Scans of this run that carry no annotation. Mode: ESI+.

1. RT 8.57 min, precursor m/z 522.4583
Product m/z;I (%)
149.0946;87
181.1219;83
185.0504;100
232.0844;82
249.1363;78
266.2371;82
269.1620;95
343.1448;100
400.3203;82
468.2205;97
493.1130;78
517.1603;85
519.5117;85
519.7929;90

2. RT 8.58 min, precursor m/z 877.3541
Product m/z;I (%)
101.0565;44
137.0997;44
273.1522;67
357.1981;43
467.1406;42
497.3090;51
706.4305;46
709.4012;44
765.4407;42
873.5351;98
874.3624;47
875.3916;51
875.5267;43
875.6334;100

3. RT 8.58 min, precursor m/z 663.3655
Product m/z;I (%)
109.1025;6
125.1321;7
137.1315;6
359.3580;5
391.3912;7
415.4289;12
416.4294;9
433.4387;25
434.4412;7
451.4513;20
469.4624;10
487.4723;100
488.4754;29
489.4811;6

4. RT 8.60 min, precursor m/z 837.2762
Product m/z;I (%)
219.0255;8
331.2039;10
373.1113;15
497.2993;10
561.3997;8
563.4148;10
624.4531;8
639.3762;13
652.3470;8
833.4280;10
833.5587;93
834.5605;100
835.4531;14
835.5607;29

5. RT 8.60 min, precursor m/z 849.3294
Product m/z;I (%)
173.1320;15
216.1546;12
313.2711;18
425.2873;14
497.3085;13
785.4503;13
803.4810;16
832.5164;17
845.5016;18
845.6036;24
846.5117;23
846.6142;24
847.4387;16
847.5191;100

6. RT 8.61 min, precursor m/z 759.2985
Product m/z;I (%)
107.0502;9
281.1616;9
378.2372;9
391.2097;10
527.3882;10
545.4129;9
599.4334;12
605.4333;10
741.4917;15
755.4700;10
756.4466;9
756.5060;15
756.5565;11
757.4841;100

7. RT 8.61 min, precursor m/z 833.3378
Product m/z;I (%)
109.0609;29
184.9557;27
185.1560;35
187.1189;24
233.1400;24
257.0667;23
313.0827;26
429.2889;26
535.3147;24
586.3734;24
829.6129;27
830.4535;35
830.5520;30
831.5253;100

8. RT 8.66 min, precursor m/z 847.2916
Product m/z;I (%)
291.1889;28
373.1003;36
374.2081;47
379.2137;29
497.3120;60
533.2043;31
569.3251;43
665.3834;41
666.3856;58
801.4756;44
802.4777;33
844.5110;37
844.5994;35
845.5007;100

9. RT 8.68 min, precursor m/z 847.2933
Product m/z;I (%)
144.0883;25
183.1201;29
314.2755;26
369.1463;23
431.3426;23
497.3102;59
498.3086;32
665.3856;46
666.3924;35
691.5179;23
705.4184;25
816.4532;24
844.4844;27
845.4981;100

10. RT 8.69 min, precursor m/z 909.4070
Product m/z;I (%)
281.1061;22
307.1536;21
360.1057;20
372.1473;29
419.2446;22
429.2373;20
430.8550;23
507.2123;25
657.2766;22
767.3969;25
905.4612;21
905.5069;30
906.5157;28
907.5090;100

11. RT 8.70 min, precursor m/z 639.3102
Product m/z;I (%)
181.0952;76
373.2580;69
466.2245;75
466.2571;76
494.2619;95
503.2427;76
521.2499;100
565.2444;84
566.2426;90
595.4538;69
596.4567;73
601.4003;72
621.3391;72
637.3009;69

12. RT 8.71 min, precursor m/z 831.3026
Product m/z;I (%)
110.0628;22
253.1890;22
309.2776;23
359.2487;32
448.7490;22
497.3187;58
498.3131;34
575.2902;39
603.4389;23
827.4879;39
828.4875;26
828.5953;26
829.5283;100
829.6019;27

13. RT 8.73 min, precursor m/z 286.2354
Product m/z;I (%)
94.0699;90
109.0650;77
135.1170;84
140.1525;79
141.1626;69
161.0694;100
179.1775;74
187.0890;92
209.1208;71
209.1438;75
215.2106;85
224.1500;89
258.1782;79
279.1907;95

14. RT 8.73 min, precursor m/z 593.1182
Product m/z;I (%)
185.1046;19
374.2614;20
413.3735;20
447.2177;17
461.2296;29
463.2346;18
493.2561;24
533.2509;100
534.2562;41
560.4600;18
574.4498;19
576.4948;22
591.3863;18
591.4414;29

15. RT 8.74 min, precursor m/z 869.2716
Product m/z;I (%)
223.0341;27
339.2802;29
498.3095;29
570.3303;33
628.4374;23
666.3829;30
667.3983;30
668.3889;39
855.5062;29
865.5153;100
866.5391;63
866.6011;25
867.5239;31
867.6102;24

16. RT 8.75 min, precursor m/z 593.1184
Product m/z;I (%)
105.0704;8
373.2552;11
447.2169;11
448.2201;9
452.3853;8
459.2149;11
460.2213;10
461.2309;13
505.2185;21
533.2550;100
534.2579;30
535.2685;13
564.2350;10
591.4437;9

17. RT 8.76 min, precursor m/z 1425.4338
Product m/z;I (%)
229.1409;72
285.1572;97
291.1022;84
324.1611;78
345.1898;78
378.2523;76
530.2111;78
560.0088;81
562.3422;76
572.2673;76
731.3354;74
789.5652;84
852.9172;78
1201.8898;100

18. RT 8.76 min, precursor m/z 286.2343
Product m/z;I (%)
110.9748;57
162.8877;72
177.0977;78
190.1717;57
210.8797;56
231.1514;75
238.1471;71
284.2916;100
284.3255;81

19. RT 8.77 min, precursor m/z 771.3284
Product m/z;I (%)
163.1087;72
281.1922;61
313.2772;100
379.2592;56
407.8121;52
542.3772;60
548.2650;56
611.4647;63
646.4079;64
727.5389;80
728.5582;73
767.4664;77
768.6051;56
769.5117;69

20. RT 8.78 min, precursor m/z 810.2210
Product m/z;I (%)
150.0729;32
189.1249;35
297.1819;33
313.2724;100
627.4608;35
628.4655;32
745.5323;35
771.4802;38
807.4498;63
807.5146;52
807.9222;32
808.4197;33
808.5319;57
808.5865;32

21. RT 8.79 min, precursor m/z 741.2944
Product m/z;I (%)
185.1544;100
186.1561;21
187.1630;9
215.9847;9
433.2640;9
494.2578;8
595.4305;9
631.3701;8
706.4600;9
723.4857;8
725.4927;11
727.5184;9
739.4728;15
739.5123;16

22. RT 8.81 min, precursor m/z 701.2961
Product m/z;I (%)
249.1424;32
260.2060;40
326.2066;44
331.1854;35
361.1538;33
366.7116;37
443.2184;38
448.2132;55
468.3451;32
478.6967;40
552.3124;32
667.4930;41
685.8799;35
699.4714;100

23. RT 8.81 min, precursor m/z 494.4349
Product m/z;I (%)
122.0973;25
147.1135;28
213.9831;26
241.1199;26
242.2893;26
273.1289;27
278.2834;27
288.9198;26
313.2797;26
332.7408;32
436.4861;26
444.4044;27
451.3365;100
477.3657;60

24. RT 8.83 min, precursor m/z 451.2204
Product m/z;I (%)
142.0409;90
151.0764;73
161.0742;75
191.1030;100
239.1626;78
263.1319;76
293.2143;76
300.3034;78
387.1316;67
400.6740;73
413.6961;85
422.2069;90
424.7171;82
431.3580;79

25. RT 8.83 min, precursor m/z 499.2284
Product m/z;I (%)
109.0607;58
123.1196;61
170.1181;54
210.1461;54
226.9484;67
330.3274;54
341.1804;58
370.3289;54
379.1853;54
409.7954;54
421.3090;58
496.3374;88
496.5745;100
497.3447;73

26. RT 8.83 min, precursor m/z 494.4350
Product m/z;I (%)
169.0944;48
199.1107;43
242.2842;54
268.3025;60
319.0896;46
332.3740;54
348.6774;45
351.1454;46
410.2467;53
424.1965;44
451.3329;100
471.1525;44
491.3676;58
492.3061;59

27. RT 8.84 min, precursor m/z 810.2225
Product m/z;I (%)
179.1026;41
211.1165;37
267.1563;37
313.2726;100
314.2733;49
365.1201;38
627.4572;40
743.5039;55
744.4880;41
791.5006;46
806.5085;51
807.4974;62
808.4329;40
808.5090;54

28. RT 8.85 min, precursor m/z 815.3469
Product m/z;I (%)
125.0973;21
154.1545;15
203.1051;14
206.1872;13
245.1538;13
293.1772;19
372.9189;13
743.4949;21
745.5176;13
811.5082;23
811.9361;30
812.4409;16
812.5103;24
813.5460;100

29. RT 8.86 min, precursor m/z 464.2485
Product m/z;I (%)
124.0090;47
160.0733;47
198.1350;49
213.0179;45
223.1500;50
242.2793;51
250.1550;55
283.1715;52
295.2012;56
409.2234;47
417.0670;44
425.3212;100
441.8409;50
452.8513;53

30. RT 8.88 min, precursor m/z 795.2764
Product m/z;I (%)
151.1525;44
186.9583;84
213.9891;44
263.1920;49
561.2437;47
633.4109;44
757.5588;64
758.5694;70
776.5765;47
792.5322;47
792.5485;57
793.3967;47
793.4588;100
793.5073;81

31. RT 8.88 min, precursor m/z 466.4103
Product m/z;I (%)
86.8637;20
111.1217;25
154.9883;21
212.1272;19
296.1936;19
313.0440;21
333.2858;19
378.2952;21
393.7934;19
425.3217;66
451.3366;25
463.4174;27
464.2545;21
464.3663;100

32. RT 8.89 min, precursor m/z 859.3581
Product m/z;I (%)
313.2688;15
373.1103;24
497.3090;59
498.3102;19
569.3257;24
625.3525;80
626.3597;19
665.3862;100
666.3889;22
705.4142;76
706.4210;15
719.4338;17
817.4692;21
857.5577;15

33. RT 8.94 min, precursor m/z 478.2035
Product m/z;I (%)
94.0776;59
155.0328;62
167.0694;58
182.9933;61
197.1111;67
239.2449;55
313.2747;100
349.1648;56
418.3023;78
419.2971;60
431.4123;55
452.3729;56
475.3329;68
476.2248;60

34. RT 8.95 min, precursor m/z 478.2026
Product m/z;I (%)
112.0425;45
181.0872;44
194.0916;66
228.7558;44
263.1712;52
305.7358;49
342.3162;44
344.1005;51
347.1935;50
389.7839;54
418.3094;100
419.3188;45
459.3328;47
475.3209;90

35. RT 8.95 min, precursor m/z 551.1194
Product m/z;I (%)
238.1660;42
421.2554;57
422.2670;48
434.2569;50
435.2472;46
463.2122;60
464.2139;54
507.2740;77
534.3966;51
548.3681;100
548.4468;72
549.2871;46
549.3598;50
549.4499;43

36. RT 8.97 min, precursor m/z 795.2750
Product m/z;I (%)
222.1082;31
352.2160;45
353.2090;31
405.3254;35
423.2372;100
632.4862;36
651.2808;30
740.5471;30
791.4838;47
791.5508;33
792.4328;38
793.3766;35
793.4666;58
793.5366;57

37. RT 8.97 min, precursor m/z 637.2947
Product m/z;I (%)
251.1510;8
292.9802;7
373.2683;8
387.2418;8
478.3299;8
494.2856;6
593.4380;100
593.6829;7
594.4420;46
596.4573;7
597.4177;9
633.4421;7
634.4937;10
635.4702;7

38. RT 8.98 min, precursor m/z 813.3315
Product m/z;I (%)
144.0430;24
184.9598;28
272.1438;22
313.2694;30
413.1755;26
459.3460;25
497.3177;24
610.3470;23
744.5056;24
797.5500;28
809.5073;84
810.5031;100
810.6011;33
811.5163;54

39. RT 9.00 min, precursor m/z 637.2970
Product m/z;I (%)
367.1964;5
461.3937;5
467.3688;5
593.4373;100
594.4398;34
595.4404;11
620.4572;5
634.4560;7
635.3917;7

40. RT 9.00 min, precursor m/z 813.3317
Product m/z;I (%)
166.0936;20
180.1753;22
313.2732;25
441.3318;20
441.7411;21
460.2400;20
519.3090;21
724.4860;21
743.4984;27
809.4935;30
810.5080;39
810.9130;23
811.2260;19
811.5169;100

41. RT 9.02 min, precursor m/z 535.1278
Product m/z;I (%)
419.2203;26
433.2025;27
434.2011;22
434.2438;37
435.2502;100
436.2570;43
447.2183;83
448.2234;24
461.2247;40
493.3283;30
506.2283;49
507.2739;100
508.2763;29
533.2589;72

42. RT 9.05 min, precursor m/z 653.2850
Product m/z;I (%)
133.1042;100
210.0023;67
491.3665;72
542.2847;72
583.3902;69
608.3221;67
632.3212;100
633.4629;97
649.4517;74
649.5098;81
650.3404;88
650.3982;73
650.4477;80
651.4293;90

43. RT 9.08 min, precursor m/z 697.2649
Product m/z;I (%)
220.0635;60
413.2197;92
419.4769;58
432.2316;59
441.2151;100
443.2145;66
497.3055;75
520.4197;61
522.2599;59
589.8823;61
665.4833;76
677.4434;74
694.4571;91
694.5162;56

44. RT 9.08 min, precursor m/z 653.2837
Product m/z;I (%)
179.1068;54
239.1836;49
313.2735;80
473.2245;58
495.3977;59
542.2880;51
550.2668;61
613.4004;49
614.3953;59
632.3221;100
649.3631;66
650.3826;61
650.4856;57
651.3742;63

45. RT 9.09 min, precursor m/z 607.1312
Product m/z;I (%)
185.1530;12
434.2428;10
460.2230;18
461.2282;14
462.2379;12
489.2633;10
505.2550;9
519.2334;10
533.2532;100
534.2551;53
535.2672;88
536.2721;30
537.2714;8
550.2510;10

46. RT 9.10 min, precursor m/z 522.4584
Product m/z;I (%)
133.1141;72
192.0754;72
217.0886;67
243.0332;68
264.2630;100
270.3130;78
286.1628;65
322.7581;65
331.2274;72
420.6547;79
432.2473;68
487.4153;67
498.2696;88
519.4006;76

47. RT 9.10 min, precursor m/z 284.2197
Product m/z;I (%)
107.0851;100
111.1153;73
120.0827;72
121.0998;77
130.1257;85
144.1095;77
157.1260;73
177.1744;72
194.1911;78
209.1925;77
221.1480;100
243.1573;88
247.9595;85
249.2523;82

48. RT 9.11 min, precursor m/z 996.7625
Product m/z;I (%)
203.0472;56
213.1019;55
235.1745;61
294.1761;80
347.2595;55
494.5055;57
535.2644;82
607.2912;70
639.8522;61
863.5270;66
873.7322;58
993.5745;67
994.4236;66
994.6086;100

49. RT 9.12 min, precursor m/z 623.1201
Product m/z;I (%)
185.1537;19
313.2744;22
435.2183;20
477.2185;21
478.2294;19
536.2419;26
549.2632;20
550.2558;100
551.2571;43
596.2552;18
620.4844;62
621.3638;26
621.4195;33
621.4799;30

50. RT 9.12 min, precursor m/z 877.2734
Product m/z;I (%)
283.2881;32
407.1593;28
543.2982;40
709.3816;40
710.3934;49
750.4260;54
791.4258;100
792.4334;46
832.4454;28
860.5105;42
873.5418;58
874.4164;30
874.5518;48
875.5382;53

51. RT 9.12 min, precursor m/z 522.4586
Product m/z;I (%)
160.0126;79
218.2069;71
270.3239;100
272.3200;68
295.1938;72
317.7258;68
393.3424;72
403.6788;70
468.3530;72
485.7423;80
490.7197;70
517.2949;70
519.3019;74
520.5905;68

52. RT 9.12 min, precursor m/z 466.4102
Product m/z;I (%)
107.0891;73
151.9827;85
170.0842;83
284.0959;80
353.1093;73
355.1653;83
357.7313;83
374.6995;80
389.2682;85
415.4949;100
423.3728;75
427.3189;77
436.7806;78
464.2903;75

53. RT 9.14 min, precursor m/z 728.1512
Product m/z;I (%)
194.1304;12
501.2276;29
502.2311;22
503.2429;22
634.3130;48
635.3180;37
636.3366;15
651.3152;27
652.3325;15
710.3317;100
711.3363;84
712.3397;11
725.4534;17
726.4865;19

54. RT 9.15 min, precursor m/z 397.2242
Product m/z;I (%)
107.9664;48
108.0595;51
125.1330;51
143.0815;46
147.1185;45
151.0156;49
156.1102;51
161.1411;48
225.1553;55
255.2132;49
278.0249;46
333.1407;53
351.2132;51
395.3767;100

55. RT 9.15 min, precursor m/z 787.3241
Product m/z;I (%)
131.0879;23
175.1147;19
253.1225;18
313.2694;25
314.2777;21
335.2598;19
391.2785;58
412.3300;18
419.2397;100
590.3461;17
607.4407;18
783.5030;18
785.4965;57
785.6668;18

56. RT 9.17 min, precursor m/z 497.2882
Product m/z;I (%)
109.1037;4
123.1174;3
212.1014;4
242.2788;6
283.8219;3
296.2214;4
439.3800;13
440.3805;7
454.9124;4
469.2809;4
490.2939;4
494.5646;100
495.3430;23
495.5695;49

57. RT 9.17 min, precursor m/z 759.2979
Product m/z;I (%)
186.1052;14
201.1495;15
351.2545;14
380.3148;17
546.4829;15
589.4282;14
711.3110;15
716.3673;13
739.4667;14
742.5245;14
756.2250;13
756.3986;13
756.5685;17
757.4813;100

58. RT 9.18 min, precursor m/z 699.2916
Product m/z;I (%)
186.9613;50
299.1604;50
441.2018;55
477.3683;42
544.7444;44
573.4413;41
592.3063;38
650.4631;38
695.4532;53
695.5140;51
696.4344;46
697.2847;44
697.4493;100
697.5311;67

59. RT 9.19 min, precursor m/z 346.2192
Product m/z;I (%)
105.0713;100
106.0760;30
122.0556;29
122.0965;40
159.0000;27
207.1398;29
217.1621;27
221.1036;30
233.1224;30
242.2571;30
272.1334;27
297.0813;36
303.7172;30
338.1871;32

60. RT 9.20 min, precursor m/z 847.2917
Product m/z;I (%)
255.9798;20
315.1125;20
497.3090;36
498.3084;38
569.3281;30
626.3547;20
721.4093;22
761.4387;23
810.6343;20
843.5909;30
844.5998;33
845.4243;45
845.5027;100
845.5994;25

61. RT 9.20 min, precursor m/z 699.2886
Product m/z;I (%)
119.0905;100
140.1030;51
259.1735;54
336.1109;51
342.1490;56
460.2242;53
505.3356;69
670.4375;56
681.4072;61
682.4979;52
696.5112;99
697.4513;87
697.4976;94
697.5740;84

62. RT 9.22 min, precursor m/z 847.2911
Product m/z;I (%)
243.0549;36
351.2177;39
373.1933;27
569.3278;71
570.3245;31
625.3473;45
705.4162;70
800.4558;30
829.5120;28
843.5996;32
844.5892;52
845.4971;100
845.5989;47
845.6389;55

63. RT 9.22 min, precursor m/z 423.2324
Product m/z;I (%)
131.0900;61
263.1287;64
281.9803;50
315.1491;53
322.6758;48
329.1802;47
354.6895;55
361.3427;57
361.6643;47
375.2834;51
381.7084;47
402.8640;50
421.2226;100
421.2971;57

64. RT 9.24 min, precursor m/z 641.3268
Product m/z;I (%)
185.1366;40
293.9233;41
345.2522;41
353.1542;43
377.3158;40
437.3673;41
539.3497;51
571.3815;43
594.4339;55
595.4274;71
637.4583;51
638.4198;50
639.2813;65
639.3940;100

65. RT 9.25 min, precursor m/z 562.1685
Product m/z;I (%)
225.1427;37
433.2001;35
461.2370;46
462.2373;67
463.2410;35
475.2485;100
476.2539;53
517.2598;50
520.3022;43
521.2509;37
534.3202;83
537.2439;35
559.3557;39
559.4036;40

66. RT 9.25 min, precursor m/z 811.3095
Product m/z;I (%)
313.2764;55
347.2515;51
413.2076;65
419.2361;63
432.8345;48
495.3017;49
584.3210;51
597.3130;76
737.4319;61
755.5434;50
807.5441;72
808.5297;65
809.4994;100
809.6481;60

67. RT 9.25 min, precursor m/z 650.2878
Product m/z;I (%)
133.0638;48
150.0630;79
159.1152;40
319.1885;44
392.2802;41
425.7264;40
450.3110;66
559.2245;49
605.2727;40
615.4202;100
616.4273;51
647.4338;73
648.4453;69
648.5057;43

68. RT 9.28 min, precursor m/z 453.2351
Product m/z;I (%)
133.1073;70
155.1047;72
157.0987;68
170.0638;73
172.1149;95
259.1606;61
336.2239;61
398.1411;68
410.7351;65
413.9962;62
415.8040;63
450.2337;59
450.7067;62
451.3416;100

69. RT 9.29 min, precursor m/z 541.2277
Product m/z;I (%)
105.0716;67
161.0591;97
200.1088;100
201.1320;74
293.1880;61
315.1956;97
321.1404;58
361.7059;60
362.2246;57
378.3101;57
468.3748;60
503.3879;60
539.3320;94
539.4620;76

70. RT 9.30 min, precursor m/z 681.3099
Product m/z;I (%)
147.1182;37
313.2654;34
430.3791;40
460.1444;38
517.4340;42
562.3938;37
619.4612;60
637.4601;31
644.3853;33
663.4784;100
664.4818;97
665.4943;37
679.3215;43
679.4159;34

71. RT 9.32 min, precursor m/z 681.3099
Product m/z;I (%)
480.3453;45
565.4396;46
619.4426;42
637.4643;100
663.4796;94
664.4775;54
665.4891;62
666.5001;43
677.4478;44
677.4984;44
678.4355;55
678.4965;48
679.3436;41
679.4600;60

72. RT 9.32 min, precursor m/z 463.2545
Product m/z;I (%)
135.1190;26
139.0807;35
139.1527;25
165.0938;29
177.0888;76
185.0771;32
187.0097;25
217.1236;34
403.3516;25
404.3520;27
415.3328;25
417.3719;26
445.3681;100
461.3194;46

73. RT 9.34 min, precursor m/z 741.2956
Product m/z;I (%)
285.2432;28
359.2071;21
391.2073;100
392.2141;41
393.2172;26
503.3026;21
596.4395;22
603.3443;21
604.3602;25
605.3619;27
723.4569;23
725.5007;31
738.5042;42
739.4806;97

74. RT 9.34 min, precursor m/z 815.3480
Product m/z;I (%)
144.0834;6
173.1321;6
211.1633;5
259.1673;5
301.1219;5
429.4062;8
473.3893;6
495.2952;8
505.3136;6
552.4440;8
731.4871;7
811.5254;12
812.5279;14
813.5476;100

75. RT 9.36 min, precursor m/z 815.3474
Product m/z;I (%)
165.0948;5
265.1958;4
396.3644;4
495.2887;14
496.2943;5
542.2571;4
550.2615;4
589.0814;4
638.4046;4
745.5254;4
811.5192;16
812.5295;16
812.5996;6
813.5483;100

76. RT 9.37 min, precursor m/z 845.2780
Product m/z;I (%)
497.3066;72
569.3264;39
637.3887;39
648.4692;40
665.3752;66
719.4068;43
759.4173;100
760.4357;45
761.4422;45
841.5630;46
842.5487;73
842.6026;60
843.4920;51
843.5886;47

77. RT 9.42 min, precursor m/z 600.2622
Product m/z;I (%)
108.0815;16
154.0856;15
156.0790;33
185.1091;39
230.1917;17
251.1545;44
262.1145;19
334.1759;22
373.2618;100
374.2669;50
425.3504;17
570.3836;15
597.4775;21
598.4766;37

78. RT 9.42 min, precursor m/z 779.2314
Product m/z;I (%)
253.1339;21
298.1271;14
353.2791;18
360.1698;24
386.1865;100
387.1895;17
388.1934;21
465.2178;22
466.2203;20
538.2547;54
776.5360;20
776.6324;15
777.4783;22
777.5711;37

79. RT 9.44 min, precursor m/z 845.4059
Product m/z;I (%)
131.0814;66
165.0927;61
301.0872;62
313.2751;66
497.3092;79
569.3250;72
591.2798;77
625.3538;79
626.3599;73
687.4575;64
721.4031;74
745.4410;62
843.4834;100
843.5305;91

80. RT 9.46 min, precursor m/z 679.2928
Product m/z;I (%)
505.4216;30
507.4397;26
563.4272;34
565.4443;27
600.4181;28
617.4373;53
618.4375;36
635.4474;45
661.4640;100
662.4701;61
663.4749;64
676.5074;25
677.3668;30
677.4373;28

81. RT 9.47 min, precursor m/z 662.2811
Product m/z;I (%)
225.1233;41
277.2169;42
372.2369;43
387.2944;41
404.2708;44
462.3226;46
463.3265;45
489.3661;44
562.4254;48
644.4485;46
658.4525;50
659.4222;57
659.4664;100
660.5200;49

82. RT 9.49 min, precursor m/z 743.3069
Product m/z;I (%)
321.1707;7
393.2265;8
501.2258;7
503.2409;9
631.3809;8
634.3138;14
635.3146;8
650.3080;6
652.3229;8
724.3425;37
725.3528;16
740.5111;8
741.3483;7
741.4903;100

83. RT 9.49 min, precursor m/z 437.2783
Product m/z;I (%)
107.0876;57
145.9795;57
159.9832;71
162.8401;60
181.0609;64
189.0490;70
195.1192;58
254.0802;64
267.1642;69
333.7230;67
335.0804;70
385.2642;58
419.3874;100
428.2741;64

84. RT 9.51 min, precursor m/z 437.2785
Product m/z;I (%)
95.0513;56
148.0763;55
161.1027;58
203.0821;61
215.1645;59
223.2161;51
235.1399;54
237.2307;51
317.2347;59
326.0102;59
418.1053;64
434.3645;73
435.3033;62
435.3430;100

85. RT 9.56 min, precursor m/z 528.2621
Product m/z;I (%)
105.0712;27
258.1860;97
259.1887;23
355.2453;9
400.2849;100
401.2851;30
433.4133;11
492.3072;10
509.3320;11
524.8636;32
525.3641;27
525.8639;14
526.3804;23
526.4754;15

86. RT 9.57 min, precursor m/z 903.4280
Product m/z;I (%)
138.0526;31
186.9675;33
188.1557;32
245.1333;31
314.2932;31
336.1929;34
431.2410;35
542.4592;34
663.3953;34
899.5927;32
900.5840;54
901.4772;100
901.5596;50
901.6646;39

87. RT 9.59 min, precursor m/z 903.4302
Product m/z;I (%)
119.0911;64
265.1908;57
314.2722;72
509.2873;63
526.2252;56
652.3706;63
834.6275;53
900.5095;54
900.5600;85
900.6524;100
901.3822;59
901.4731;96
901.5629;71
901.6189;81

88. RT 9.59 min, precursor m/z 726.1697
Product m/z;I (%)
173.0963;22
364.2524;20
473.2363;29
474.2336;20
618.3182;29
619.3258;21
634.3211;53
635.3179;33
687.5064;21
708.3524;100
709.3593;19
710.3499;26
723.4811;23
724.4843;19

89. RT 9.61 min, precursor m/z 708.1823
Product m/z;I (%)
487.2091;31
488.2087;31
501.2352;30
575.4304;29
595.4148;100
600.3309;33
617.3364;29
690.3643;74
691.3615;36
705.4415;44
705.5010;30
705.5105;47
706.4785;32
706.5325;69

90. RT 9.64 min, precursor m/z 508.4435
Product m/z;I (%)
151.1456;76
155.1350;79
159.1110;79
195.1470;90
204.1072;83
211.0974;81
220.2116;79
256.2673;76
277.2763;76
289.7875;95
368.1320;93
394.2727;86
406.3577;90
506.2438;100

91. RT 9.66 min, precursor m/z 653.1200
Product m/z;I (%)
421.2390;45
422.2450;32
452.2173;35
465.2270;35
466.2332;49
503.2442;54
507.2737;34
535.2675;100
551.2633;32
552.2736;95
553.2748;68
561.2476;46
579.2618;77
580.2661;37

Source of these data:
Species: Cyanobacteria
MS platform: maXis
Preparation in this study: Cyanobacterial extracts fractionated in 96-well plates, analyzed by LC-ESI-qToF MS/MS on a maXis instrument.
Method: LC-ESI-qToF MS/MS, maXis
Project: Cyanobacteria
Repository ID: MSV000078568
